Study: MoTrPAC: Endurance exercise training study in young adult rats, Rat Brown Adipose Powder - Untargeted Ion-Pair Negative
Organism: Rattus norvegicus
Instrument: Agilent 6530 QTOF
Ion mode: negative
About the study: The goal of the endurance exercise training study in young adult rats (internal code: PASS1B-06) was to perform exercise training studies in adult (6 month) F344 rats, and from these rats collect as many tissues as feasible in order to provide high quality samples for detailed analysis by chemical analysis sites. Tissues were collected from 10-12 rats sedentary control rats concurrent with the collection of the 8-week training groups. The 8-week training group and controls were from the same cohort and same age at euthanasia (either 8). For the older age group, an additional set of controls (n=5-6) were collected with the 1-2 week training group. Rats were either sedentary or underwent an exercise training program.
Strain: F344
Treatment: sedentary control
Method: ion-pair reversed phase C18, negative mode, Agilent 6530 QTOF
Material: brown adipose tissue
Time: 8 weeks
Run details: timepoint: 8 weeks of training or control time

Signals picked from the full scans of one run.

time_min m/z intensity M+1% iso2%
0.33 310.203 1.6e4 22 -
0.35 59.015 2.5e4 - -
0.58 980.017 4.6e5 23 5
0.58 982.991 7.2e4 23 -
0.58 955.971 3.4e4 19 33
0.58 1037.931 3.4e4 35 9
0.58 966.001 1.5e4 - -
0.99 487.031 1.9e4 - -
1.04 485.034 6.7e4 - -
1.08 494.989 3.1e4 28 43
1.08 397.006 1.8e4 25 33
1.11 141.026 4.1e5 6 -
1.11 614.967 2.9e5 16 30
1.11 696.975 2.4e5 18 32
1.11 598.992 2.4e5 16 25
1.11 712.950 2.3e5 17 38
1.11 419.001 2.3e5 13 16
1.11 516.984 2.2e5 14 24
1.11 434.976 2.1e5 11 23
1.11 794.959 2.0e5 20 40
1.11 778.983 1.6e5 20 33
1.11 630.942 1.6e5 17 40
1.11 321.018 1.6e5 9 -
1.11 532.959 1.6e5 14 31
1.11 810.933 1.6e5 20 49
1.11 336.992 1.5e5 10 16
1.11 681.000 1.5e5 19 28
1.11 157.001 1.4e5 5 8
1.11 892.942 1.3e5 25 48
1.11 876.967 1.3e5 21 41
1.11 728.925 1.1e5 18 47
1.11 974.950 1.0e5 29 51
1.11 990.925 9.6e4 30 58
1.11 908.917 9.0e4 24 57
1.11 59.018 8.1e4 - -
1.11 860.992 7.5e4 24 38
1.11 958.974 7.4e4 27 42
1.11 1072.933 7.2e4 37 58
1.11 450.950 6.8e4 13 31
1.11 239.009 6.6e4 9 10
